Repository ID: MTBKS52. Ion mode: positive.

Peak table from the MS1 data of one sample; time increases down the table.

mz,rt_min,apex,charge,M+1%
508.483,16.27,5.8e1,-,-
539.530,16.27,5.7e1,-,-
678.688,16.27,5.6e1,-,-
537.521,16.27,5.3e1,-,-
586.532,16.27,4.7e1,-,-
633.142,16.27,3.0e1,-,-
487.365,16.27,2.6e1,-,-
369.295,16.27,1.8e1,-,-
112.519,16.27,1.2e1,-,-
676.671,16.28,6.2e1,1,60
546.503,16.28,5.3e1,-,-
589.545,16.28,4.5e1,-,-
561.514,16.28,3.9e1,-,-
532.472,16.28,3.7e1,-,-
702.687,16.28,3.5e1,-,-
657.624,16.28,3.0e1,-,-
103.958,16.28,2.8e1,-,-
496.483,16.29,5.3e1,-,-
542.562,16.29,3.9e1,-,-
498.897,16.29,2.7e1,-,-
355.279,16.29,2.1e1,-,-
710.673,16.29,2.1e1,-,-
490.436,16.29,1.5e1,-,-
535.501,16.30,3.3e1,-,-
421.322,16.30,1.7e1,-,-
838.828,16.30,1.5e1,-,-
680.699,16.30,4.8e1,-,-
506.475,16.30,4.8e1,-,-
146.982,16.30,4.4e1,-,-
651.664,16.30,3.8e1,-,-
587.530,16.30,3.4e1,-,-
673.646,16.30,3.2e1,-,-
145.956,16.30,2.5e1,-,-
591.567,16.31,7.1e1,-,-
644.615,16.31,7.0e1,-,-
430.906,16.31,4.1e1,-,-
612.649,16.31,2.4e1,-,-
136.024,16.31,2.4e1,-,-
733.747,16.31,1.4e1,-,-
628.584,16.32,5.1e1,-,-
539.540,16.32,5.0e1,-,-
265.963,16.32,4.8e1,-,-
572.505,16.32,4.2e1,-,-
583.612,16.32,3.6e1,-,-
696.677,16.32,3.0e1,-,-
687.662,16.32,2.9e1,-,-
492.463,16.32,2.5e1,-,-
530.474,16.32,2.3e1,-,-
443.335,16.32,2.3e1,-,-
517.437,16.32,2.0e1,-,-
486.514,16.32,2.0e1,-,-
110.020,16.32,1.2e1,-,-
621.609,16.33,6.6e1,-,-
549.522,16.33,5.5e1,-,-
482.456,16.33,3.5e1,-,-
518.466,16.33,3.0e1,-,-
136.022,16.33,2.1e1,-,-
663.469,16.33,1.9e1,-,-
705.719,16.33,1.7e1,-,-
756.710,16.33,1.6e1,-,-
652.680,16.34,6.5e1,-,-
498.502,16.34,5.1e1,-,-
480.454,16.34,3.1e1,-,-
468.456,16.34,2.4e1,-,-
112.515,16.34,1.5e1,-,-
676.680,16.35,7.1e1,-,-
638.656,16.35,6.6e1,-,-
158.963,16.35,5.7e1,-,-
617.581,16.35,5.5e1,-,-
631.597,16.35,4.6e1,-,-
146.980,16.35,4.3e1,-,-
504.462,16.35,2.4e1,-,-
559.497,16.35,2.1e1,-,-
476.429,16.35,1.2e1,-,-
607.595,16.35,6.4e1,-,-
661.638,16.35,4.1e1,-,-
720.725,16.35,2.7e1,-,-
534.505,16.36,6.5e1,-,-
660.647,16.36,5.9e1,-,-
621.621,16.36,5.6e1,-,-
686.654,16.36,4.1e1,-,-
558.498,16.36,3.6e1,-,-
147.934,16.36,2.3e1,-,-
685.643,16.36,2.1e1,-,-
641.582,16.36,1.8e1,-,-
149.932,16.36,1.3e1,-,-
567.566,16.37,5.8e1,-,-
595.592,16.37,5.8e1,-,-
565.546,16.37,5.3e1,-,-
704.691,16.37,4.8e1,-,-
675.660,16.37,2.8e1,-,-
693.699,16.37,2.4e1,-,-
671.643,16.37,2.3e1,-,-
768.748,16.37,1.4e1,-,-
526.530,16.38,7.0e1,-,-
619.591,16.38,5.7e1,-,-
672.638,16.38,5.0e1,-,-
556.581,16.38,4.8e1,-,-
551.529,16.38,4.7e1,-,-
549.511,16.38,4.5e1,-,-
129.989,16.38,3.3e1,-,-
702.881,16.38,2.5e1,-,-
327.253,16.38,2.1e1,-,-
369.300,16.38,1.4e1,-,-
105.953,16.38,1.2e1,-,-
624.644,16.39,6.4e1,1,62
510.502,16.39,5.7e1,-,-
633.600,16.39,4.7e1,-,-
399.307,16.39,4.3e1,-,-
559.365,16.39,1.3e1,-,-
544.485,16.40,2.8e1,-,-
452.303,16.40,2.4e1,-,-
456.462,16.40,2.0e1,-,-
685.418,16.40,2.0e1,-,-
105.957,16.40,1.6e1,-,-
297.235,16.40,1.1e1,-,-
660.641,16.41,6.8e1,-,-
607.600,16.41,5.9e1,-,-
577.544,16.41,5.2e1,-,-
561.515,16.41,4.3e1,-,-
651.648,16.41,4.1e1,-,-
115.084,16.41,2.6e1,-,-
609.615,16.41,5.7e1,-,-
629.581,16.41,3.6e1,-,-
506.465,16.41,3.5e1,-,-
103.958,16.41,3.4e1,-,-
495.456,16.41,2.0e1,-,-
760.742,16.41,1.8e1,-,-
472.497,16.41,1.7e1,-,-
699.635,16.41,1.6e1,-,-
454.448,16.41,1.3e1,-,-
623.630,16.42,4.8e1,-,-
615.560,16.42,3.7e1,-,-
139.987,16.42,3.5e1,-,-
661.655,16.42,3.3e1,-,-
498.909,16.42,3.3e1,-,-
141.973,16.42,2.9e1,-,-
702.863,16.42,2.2e1,-,-
383.298,16.42,2.0e1,-,-
690.684,16.43,5.8e1,-,-
619.600,16.43,5.3e1,-,-
600.557,16.43,5.1e1,-,-
680.695,16.43,4.6e1,-,-
511.501,16.43,3.2e1,-,-
500.519,16.43,2.6e1,-,-
509.481,16.43,2.5e1,-,-
657.606,16.43,2.4e1,-,-
571.487,16.43,2.0e1,-,-
326.885,16.43,1.7e1,-,-
452.426,16.43,1.7e1,-,-
637.643,16.44,4.5e1,-,-
654.612,16.44,4.2e1,-,-
482.468,16.44,3.3e1,-,-
514.523,16.44,3.2e1,-,-
696.663,16.44,2.8e1,-,-
598.512,16.44,2.4e1,-,-
313.230,16.44,1.9e1,-,-
149.936,16.44,1.7e1,-,-
650.657,16.45,6.5e1,1,49
560.517,16.45,6.0e1,-,-
692.693,16.45,4.8e1,-,-
658.627,16.46,6.8e1,-,-
595.587,16.46,6.2e1,-,-
537.515,16.46,4.5e1,-,-
494.471,16.46,4.4e1,-,-
542.559,16.46,4.0e1,-,-
413.282,16.46,3.9e1,-,-
661.642,16.46,3.8e1,-,-
528.550,16.46,3.5e1,-,-
143.961,16.46,3.0e1,-,-
598.622,16.46,2.9e1,-,-
691.679,16.46,2.6e1,-,-
186.982,16.46,2.0e1,-,-
575.411,16.46,2.0e1,-,-
216.924,16.46,1.1e1,-,-
664.664,16.46,6.5e1,-,-
678.666,16.46,5.6e1,-,-
666.686,16.46,5.2e1,-,-
484.486,16.46,3.9e1,-,-
469.926,16.46,2.6e1,-,-
712.662,16.46,2.2e1,-,-
186.150,16.46,2.0e1,-,-
481.456,16.46,1.7e1,-,-
427.347,16.46,1.4e1,-,-
605.581,16.47,5.7e1,-,-
362.930,16.47,4.7e1,-,-
688.660,16.47,4.2e1,-,-
547.502,16.47,3.0e1,-,-
338.339,16.47,3.0e1,-,-
514.539,16.47,2.7e1,-,-
497.485,16.47,2.2e1,-,-
217.102,16.47,1.6e1,-,-
304.975,16.47,1.1e1,-,-
660.650,16.48,6.2e1,-,-
647.629,16.48,4.3e1,-,-
656.601,16.48,4.3e1,-,-
749.542,16.48,4.3e1,-,-
639.637,16.48,4.1e1,-,-
687.657,16.48,2.6e1,-,-
607.593,16.49,6.9e1,-,-
